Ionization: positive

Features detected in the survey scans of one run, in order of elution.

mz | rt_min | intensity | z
547.452 | 17.11 | 2.7e1 | -
758.696 | 17.11 | 2.6e1 | -
528.525 | 17.11 | 2.6e1 | -
102.096 | 17.11 | 2.0e1 | -
480.435 | 17.11 | 1.8e1 | -
902.639 | 17.11 | 9.8e0 | -
633.567 | 17.12 | 5.3e1 | -
577.490 | 17.12 | 4.6e1 | -
472.452 | 17.12 | 9.1e0 | -
661.591 | 17.12 | 5.3e1 | -
589.496 | 17.12 | 4.1e1 | -
669.564 | 17.12 | 4.0e1 | -
229.135 | 17.12 | 3.7e1 | -
355.264 | 17.12 | 2.9e1 | -
469.892 | 17.12 | 2.8e1 | -
427.268 | 17.12 | 2.3e1 | -
124.091 | 17.12 | 1.6e1 | -
536.475 | 17.13 | 5.4e1 | -
546.458 | 17.13 | 4.6e1 | -
859.523 | 17.13 | 4.4e1 | -
600.500 | 17.13 | 4.1e1 | -
689.615 | 17.13 | 3.7e1 | -
523.465 | 17.13 | 2.1e1 | -
112.094 | 17.13 | 2.0e1 | -
548.478 | 17.14 | 5.5e1 | -
663.611 | 17.14 | 5.0e1 | -
506.435 | 17.14 | 2.6e1 | -
505.409 | 17.14 | 1.9e1 | -
563.477 | 17.15 | 4.8e1 | -
714.621 | 17.15 | 3.8e1 | -
500.478 | 17.15 | 1.7e1 | -
504.412 | 17.16 | 2.3e1 | -
521.443 | 17.16 | 2.1e1 | -
712.617 | 17.17 | 4.1e1 | -
510.461 | 17.17 | 3.8e1 | -
745.625 | 17.17 | 2.3e1 | -
605.861 | 17.17 | 1.8e1 | -
569.803 | 17.17 | 1.5e1 | -
658.563 | 17.17 | 5.5e1 | -
716.630 | 17.17 | 4.9e1 | -
565.499 | 17.17 | 4.5e1 | -
615.515 | 17.17 | 4.2e1 | -
675.585 | 17.17 | 3.9e1 | -
304.965 | 17.17 | 2.9e1 | -
696.587 | 17.17 | 2.9e1 | -
515.322 | 17.17 | 2.0e1 | -
560.473 | 17.18 | 5.0e1 | -
567.525 | 17.18 | 4.6e1 | -
551.488 | 17.18 | 4.6e1 | -
611.580 | 17.18 | 3.9e1 | -
643.543 | 17.18 | 3.8e1 | -
575.481 | 17.18 | 3.7e1 | -
613.508 | 17.18 | 3.3e1 | -
701.593 | 17.18 | 3.3e1 | -
444.310 | 17.18 | 2.4e1 | -
702.619 | 17.19 | 5.5e1 | -
362.905 | 17.19 | 4.7e1 | -
553.507 | 17.19 | 4.3e1 | -
693.643 | 17.19 | 2.9e1 | -
509.441 | 17.19 | 2.3e1 | -
588.502 | 17.20 | 5.6e1 | -
734.692 | 17.20 | 3.3e1 | -
738.650 | 17.20 | 3.3e1 | -
401.918 | 17.20 | 2.9e1 | -
102.092 | 17.20 | 2.2e1 | -
673.843 | 17.20 | 2.1e1 | -
466.404 | 17.20 | 2.0e1 | -
570.545 | 17.21 | 4.5e1 | -
649.595 | 17.21 | 4.3e1 | -
597.573 | 17.21 | 3.6e1 | -
542.512 | 17.21 | 3.4e1 | -
627.500 | 17.21 | 3.3e1 | -
508.891 | 17.21 | 1.3e1 | -
589.503 | 17.22 | 3.9e1 | -
539.484 | 17.22 | 3.6e1 | -
532.440 | 17.22 | 3.3e1 | -
557.431 | 17.22 | 2.6e1 | -
326.864 | 17.22 | 2.0e1 | -
603.512 | 17.23 | 5.3e1 | -
661.582 | 17.23 | 5.0e1 | -
420.296 | 17.23 | 4.9e1 | -
663.597 | 17.23 | 4.9e1 | -
560.469 | 17.23 | 4.9e1 | -
355.265 | 17.23 | 4.8e1 | -
553.496 | 17.23 | 4.7e1 | -
549.467 | 17.23 | 3.9e1 | -
773.749 | 17.23 | 2.4e1 | -
766.686 | 17.23 | 2.2e1 | -
681.543 | 17.23 | 1.9e1 | -
124.087 | 17.23 | 1.6e1 | -
716.619 | 17.23 | 4.9e1 | -
656.566 | 17.23 | 4.8e1 | -
706.641 | 17.23 | 4.5e1 | -
498.872 | 17.23 | 3.5e1 | -
569.537 | 17.23 | 2.9e1 | -
605.843 | 17.23 | 2.8e1 | -
400.287 | 17.23 | 2.8e1 | -
579.516 | 17.24 | 5.6e1 | -
642.549 | 17.24 | 5.5e1 | -
682.605 | 17.24 | 5.3e1 | -
